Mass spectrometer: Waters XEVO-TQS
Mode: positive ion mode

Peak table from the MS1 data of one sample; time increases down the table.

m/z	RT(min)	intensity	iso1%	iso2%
125.142	2.87	1.7e6	-	-
216.733	2.89	2.9e6	-	-
216.669	2.89	2.8e6	-	-
121.686	2.89	2.5e6	-	-
129.878	2.89	2.3e6	-	-
149.336	2.89	1.8e6	-	-
120.278	2.89	1.6e6	-	-
117.269	2.91	2.6e6	-	-
180.506	2.91	2.6e6	-	-
74.386	2.91	2.3e6	-	-
137.431	2.91	2.3e6	-	-
177.882	2.91	2.1e6	-	-
256.993	2.91	1.9e6	-	-
194.908	2.91	1.8e6	-	-
139.671	2.91	1.7e6	-	-
128.022	2.91	1.6e6	-	-
282.851	2.91	1.5e6	-	-
129.494	2.91	1.4e6	-	-
202.652	2.92	2.3e6	-	-
163.737	2.92	1.9e6	-	-
288.739	2.92	1.8e6	-	-
150.296	2.92	1.8e6	-	-
387.883	2.94	3.8e6	-	-
137.623	2.94	3.1e6	-	-
149.528	2.94	3.0e6	-	-
121.558	2.94	2.7e6	-	-
111.189	2.94	2.0e6	-	-
163.865	2.94	1.7e6	-	-
188.827	2.94	1.7e6	-	-
218.333	2.96	2.3e6	-	-
256.353	2.96	2.3e6	-	-
344.104	2.96	1.9e6	-	-
178.458	2.96	1.6e6	-	-
110.869	2.97	2.7e6	-	-
388.331	2.97	2.2e6	-	-
129.814	2.97	2.1e6	-	-
138.903	2.99	3.6e6	-	-
343.784	2.99	2.8e6	-	-
138.967	2.99	2.7e6	-	-
176.218	2.99	2.5e6	-	-
192.219	2.99	2.3e6	-	-
177.754	2.99	2.3e6	-	-
256.673	2.99	2.0e6	-	-
110.677	2.99	1.9e6	-	-
192.987	2.99	1.4e6	-	-
175.322	3.01	3.1e6	-	-
175.514	3.01	3.0e6	-	-
139.735	3.01	2.3e6	-	-
130.006	3.01	2.1e6	-	-
192.923	3.01	1.8e6	-	-
256.289	3.01	1.8e6	-	-
344.040	3.02	2.7e6	-	-
194.972	3.02	1.9e6	-	-
184.091	3.02	1.7e6	-	-
110.933	3.04	3.1e6	-	-
227.358	3.04	2.8e6	-	-
139.287	3.04	2.1e6	-	-
194.716	3.04	1.8e6	-	-
189.019	3.04	1.7e6	-	-
344.360	3.04	1.7e6	-	-
216.925	3.06	3.2e6	-	-
121.046	3.06	2.2e6	-	-
183.835	3.06	2.1e6	-	-
129.942	3.06	1.9e6	-	-
176.282	3.06	1.8e6	-	-
111.061	3.06	1.6e6	-	-
118.806	3.06	1.5e6	-	-
203.100	3.07	3.1e6	-	-
121.878	3.07	2.9e6	-	-
140.119	3.07	2.3e6	-	-
344.232	3.07	2.3e6	-	-
111.253	3.07	1.5e6	-	-
162.329	3.09	2.6e6	-	-
120.790	3.09	2.2e6	-	-
161.945	3.09	2.1e6	-	-
161.881	3.09	1.9e6	-	-
138.583	3.11	3.2e6	-	-
256.801	3.11	3.0e6	-	-
343.848	3.11	2.8e6	-	-
129.558	3.11	2.6e6	-	-
131.799	3.11	2.4e6	-	-
164.121	3.11	2.2e6	-	-
138.519	3.11	2.1e6	-	-
133.335	3.11	1.4e6	-	-
138.967	3.12	2.8e6	-	-
161.369	3.12	2.4e6	-	-
130.070	3.12	2.4e6	-	-
177.690	3.12	2.4e6	-	-
178.074	3.12	2.3e6	-	-
184.027	3.12	2.2e6	-	-
202.716	3.14	2.9e6	-	-
121.814	3.14	2.4e6	-	-
181.018	3.14	2.2e6	-	-
202.524	3.16	2.8e6	-	-
161.817	3.16	2.2e6	-	-
344.168	3.16	1.9e6	-	-
159.705	3.16	1.8e6	-	-
132.503	3.17	2.6e6	-	-
216.605	3.17	2.4e6	-	-
139.159	3.17	2.3e6	-	-
121.174	3.17	2.1e6	-	-
137.495	3.17	2.1e6	-	-
131.607	3.17	2.0e6	-	-
189.659	3.17	1.7e6	-	-
138.711	3.19	3.3e6	-	-
343.976	3.19	3.0e6	-	-
216.861	3.19	2.9e6	-	-
176.090	3.19	2.8e6	-	-
127.830	3.19	2.8e6	-	-
142.935	3.19	2.3e6	-	-
142.871	3.19	2.2e6	-	-
128.086	3.19	2.1e6	-	-
142.999	3.19	2.1e6	-	-
178.010	3.19	2.0e6	-	-
159.833	3.19	2.0e6	-	-
256.993	3.19	2.0e6	-	-
110.805	3.19	1.9e6	-	-
150.168	3.21	3.3e6	-	-
172.570	3.21	3.2e6	-	-
387.627	3.21	2.8e6	-	-
189.595	3.21	2.3e6	-	-
125.142	3.21	2.0e6	-	-
177.434	3.21	1.8e6	-	-
172.506	3.21	1.7e6	-	-
174.298	3.22	2.5e6	-	-
142.615	3.22	2.4e6	-	-
189.915	3.22	1.9e6	-	-
163.673	3.22	1.6e6	-	-
132.055	3.22	1.4e6	-	-
203.036	3.24	2.8e6	-	-
175.450	3.24	2.8e6	-	-
256.801	3.24	2.2e6	-	-
120.662	3.24	2.2e6	-	-
191.323	3.26	3.0e6	-	-
279.266	3.26	3.0e6	-	-
110.613	3.26	2.5e6	-	-
217.117	3.26	2.1e6	-	-
161.433	3.26	2.1e6	-	-
282.915	3.26	1.8e6	-	-
194.588	3.26	1.7e6	-	-
203.228	3.28	3.8e6	-	-
127.574	3.28	3.6e6	-	-
387.947	3.28	3.6e6	-	-
202.908	3.28	3.2e6	-	-
191.387	3.28	2.8e6	-	-
111.189	3.28	2.4e6	-	-
184.155	3.28	2.2e6	-	-
216.733	3.29	3.5e6	-	-
120.854	3.29	2.9e6	-	-
143.063	3.29	2.3e6	-	-
122.006	3.29	2.2e6	-	-
139.543	3.29	1.7e6	-	-
387.819	3.31	3.7e6	-	-
202.780	3.31	3.2e6	-	-
124.950	3.31	2.6e6	-	-
194.844	3.31	1.8e6	-	-
163.609	3.31	1.7e6	-	-
122.198	3.33	2.3e6	-	-
175.578	3.33	2.3e6	-	-
217.181	3.33	2.3e6	-	-
142.743	3.33	2.2e6	-	-
161.689	3.33	2.0e6	-	-
137.495	3.33	2.0e6	-	-
88.851	3.33	1.7e6	-	-
163.353	3.34	3.7e6	-	-
257.121	3.34	3.2e6	-	-
128.214	3.34	3.0e6	-	-
128.278	3.34	2.9e6	-	-
191.515	3.34	2.7e6	-	-
191.451	3.34	2.4e6	-	-
159.641	3.34	2.2e6	-	-
120.534	3.34	2.1e6	-	-
272.866	3.34	1.8e6	-	-
226.590	3.36	3.4e6	-	-
74.386	3.36	3.2e6	-	-
387.755	3.36	3.1e6	-	-
388.267	3.36	2.9e6	-	-
133.207	3.36	2.2e6	-	-
131.351	3.36	2.1e6	-	-
138.263	3.36	2.0e6	-	-
159.513	3.36	1.7e6	-	-
173.658	3.38	3.8e6	-	-
180.826	3.38	2.9e6	-	-
256.545	3.38	2.5e6	-	-
121.046	3.38	2.2e6	-	-
159.769	3.38	2.0e6	-	-
192.283	3.38	1.9e6	-	-
256.929	3.38	1.8e6	-	-
120.278	3.38	1.7e6	-	-
257.057	3.39	2.9e6	-	-
226.526	3.39	2.8e6	-	-
129.750	3.39	2.0e6	-	-
173.786	3.41	3.6e6	-	-
194.780	3.41	3.3e6	-	-
122.134	3.41	2.6e6	-	-
181.018	3.41	2.3e6	-	-
121.622	3.41	2.2e6	-	-
177.690	3.41	2.1e6	-	-
139.991	3.41	2.0e6	-	-
190.171	3.41	1.9e6	-	-
125.014	3.41	1.8e6	-	-
166.745	3.41	1.7e6	-	-
172.570	3.43	3.7e6	-	-
119.510	3.43	3.7e6	-	-
387.691	3.43	3.3e6	-	-
132.567	3.43	3.1e6	-	-
218.333	3.43	2.7e6	-	-
177.626	3.43	2.2e6	-	-
183.899	3.43	2.1e6	-	-
130.262	3.43	2.0e6	-	-
179.098	3.43	1.6e6	-	-
388.075	3.44	3.6e6	-	-
388.203	3.44	3.4e6	-	-
127.702	3.44	3.3e6	-	-
388.395	3.44	3.1e6	-	-
176.218	3.44	3.0e6	-	-
202.588	3.44	2.7e6	-	-
282.851	3.44	2.6e6	-	-
387.499	3.44	2.5e6	-	-
124.630	3.44	2.4e6	-	-
129.942	3.44	2.3e6	-	-
137.559	3.44	2.1e6	-	-
139.735	3.44	1.9e6	-	-
178.202	3.44	1.9e6	-	-
149.464	3.46	2.7e6	-	-
110.741	3.46	2.3e6	-	-
159.897	3.46	2.2e6	-	-
190.299	3.46	2.2e6	-	-
189.787	3.46	2.0e6	-	-
256.993	3.46	1.8e6	-	-
110.677	3.46	1.8e6	-	-
143.127	3.48	2.3e6	-	-
124.822	3.48	2.2e6	-	-
203.164	3.48	2.1e6	-	-
164.185	3.48	2.0e6	-	-
142.999	3.48	1.8e6	-	-
178.074	3.48	1.8e6	-	-
170.842	3.48	1.6e6	-	-
120.342	3.48	1.6e6	-	-
139.223	3.49	2.3e6	-	-
110.869	3.49	2.2e6	-	-
189.723	3.49	2.0e6	-	-
159.321	3.51	3.1e6	-	-
130.006	3.51	2.7e6	-	-
217.117	3.51	2.4e6	-	-
135.191	3.51	2.3e6	-	-
202.524	3.51	2.0e6	-	-
162.009	3.51	2.0e6	-	-
120.790	3.51	1.9e6	-	-
184.155	3.53	2.4e6	-	-
174.298	3.53	2.0e6	-	-
177.946	3.53	1.8e6	-	-
152.856	3.54	2.1e6	-	-
164.057	3.54	2.0e6	-	-
178.778	3.54	2.0e6	-	-
143.063	3.54	1.8e6	-	-
183.963	3.54	1.8e6	-	-
143.191	3.54	1.8e6	-	-
139.351	3.54	1.7e6	-	-
120.534	3.54	1.7e6	-	-
120.598	3.56	2.8e6	-	-
142.871	3.56	2.6e6	-	-
192.859	3.56	2.5e6	-	-
142.935	3.56	2.2e6	-	-
142.743	3.56	2.2e6	-	-
343.976	3.56	1.7e6	-	-
219.294	3.58	2.4e6	-	-
142.679	3.58	2.4e6	-	-
316.005	3.58	2.4e6	-	-
131.799	3.58	2.1e6	-	-
138.327	3.58	1.8e6	-	-
122.198	3.59	2.6e6	-	-
217.885	3.59	2.1e6	-	-
139.159	3.59	1.9e6	-	-
256.417	3.59	1.8e6	-	-
256.865	3.61	2.9e6	-	-
134.423	3.61	2.5e6	-	-
130.262	3.61	2.4e6	-	-
181.979	3.61	1.9e6	-	-
176.282	3.61	1.8e6	-	-
194.908	3.61	1.7e6	-	-
149.336	3.63	3.8e6	-	-
256.801	3.63	2.8e6	-	-
138.455	3.63	2.7e6	-	-
180.506	3.63	2.6e6	-	-
217.245	3.63	2.4e6	-	-
181.851	3.63	2.4e6	-	-
129.814	3.63	2.3e6	-	-
129.878	3.63	2.1e6	-	-
110.741	3.63	1.9e6	-	-
189.019	3.64	1.7e6	-	-
163.417	3.64	1.5e6	-	-
138.135	3.66	3.3e6	-	-
137.815	3.66	3.0e6	-	-
175.386	3.66	3.0e6	-	-
121.942	3.66	2.6e6	-	-
161.817	3.66	2.5e6	-	-
74.386	3.66	2.2e6	-	-
139.479	3.66	2.2e6	-	-
161.561	3.66	2.1e6	-	-
129.686	3.66	1.8e6	-	-
278.370	3.66	1.7e6	-	-
216.605	3.68	2.6e6	-	-
256.673	3.68	2.5e6	-	-
133.207	3.69	2.7e6	-	-
128.342	3.69	2.6e6	-	-
160.409	3.69	2.6e6	-	-
110.869	3.69	1.8e6	-	-
226.654	3.71	3.6e6	-	-
227.230	3.71	3.4e6	-	-
432.495	3.71	3.0e6	-	-
177.946	3.71	2.9e6	-	-
192.219	3.71	2.9e6	-	-
180.442	3.71	2.6e6	-	-
191.579	3.71	2.4e6	-	-
202.652	3.71	1.9e6	-	-
195.100	3.71	1.9e6	-	-
111.189	3.71	1.8e6	-	-
142.807	3.73	2.9e6	-	-
202.780	3.73	2.7e6	-	-
182.043	3.73	2.5e6	-	-
176.218	3.73	2.5e6	-	-
218.333	3.73	2.0e6	-	-
260.769	3.73	2.0e6	-	-
174.298	3.73	1.9e6	-	-
161.753	3.73	1.8e6	-	-
133.911	3.73	1.8e6	-	-
175.514	3.74	3.0e6	-	-
139.095	3.74	2.7e6	-	-
162.009	3.74	1.8e6	-	-
127.830	3.76	3.0e6	-	-
121.750	3.76	2.7e6	-	-
432.431	3.78	3.8e6	-	-
128.150	3.78	2.9e6	-	-
227.358	3.78	2.7e6	-	-
190.043	3.78	2.6e6	-	-
121.878	3.78	2.6e6	-	-
134.935	3.78	2.5e6	-	-
278.434	3.79	3.7e6	-	-
175.642	3.79	3.1e6	-	-
180.634	3.79	3.0e6	-	-
122.198	3.79	2.4e6	-	-
120.534	3.79	2.2e6	-	-
110.997	3.79	2.1e6	-	-
130.070	3.79	2.0e6	-	-
226.590	3.81	2.8e6	-	-
142.551	3.81	2.0e6	-	-
159.833	3.81	1.9e6	-	-
159.321	3.83	3.0e6	-	-
132.695	3.83	3.0e6	-	-
159.705	3.83	2.7e6	-	-
177.818	3.83	2.2e6	-	-
195.164	3.83	2.2e6	-	-
192.731	3.83	1.9e6	-	-
175.578	3.84	3.6e6	-	-
256.417	3.84	3.3e6	-	-
131.351	3.84	3.0e6	-	-
150.296	3.84	2.7e6	-	-
132.375	3.84	2.6e6	-	-
127.510	3.84	2.4e6	-	-
134.039	3.84	2.2e6	-	-
139.863	3.84	2.2e6	-	-
288.803	3.84	2.0e6	-	-
129.750	3.84	2.0e6	-	-
139.991	3.84	1.9e6	-	-
217.117	3.84	1.6e6	-	-
161.369	3.86	3.2e6	-	-
99.220	3.86	3.1e6	-	-
134.615	3.86	2.7e6	-	-
122.006	3.86	2.6e6	-	-
130.006	3.86	2.1e6	-	-
137.879	3.86	1.9e6	-	-
189.659	3.86	1.9e6	-	-
127.894	3.88	3.3e6	-	-
175.450	3.88	2.6e6	-	-
191.451	3.88	2.5e6	-	-
177.754	3.88	2.1e6	-	-
194.908	3.88	1.8e6	-	-
159.961	3.89	2.5e6	-	-
182.235	3.89	1.8e6	-	-
217.053	3.91	3.2e6	-	-
181.146	3.91	2.7e6	-	-
143.127	3.91	2.5e6	-	-
189.787	3.91	2.5e6	-	-
256.993	3.91	2.3e6	-	-
189.723	3.91	2.2e6	-	-
138.455	3.91	1.8e6	-	-
175.834	3.93	3.6e6	-	-
163.481	3.93	2.8e6	-	-
163.545	3.93	2.7e6	-	-
163.929	3.93	2.4e6	-	-
161.881	3.93	2.4e6	-	-
178.586	3.93	2.3e6	-	-
178.778	3.93	2.0e6	-	-
189.403	3.93	1.7e6	-	-
288.931	3.94	2.5e6	-	-
188.763	3.94	2.4e6	-	-
162.073	3.94	1.5e6	-	-
134.935	3.96	2.7e6	-	-
137.751	3.96	2.6e6	-	-
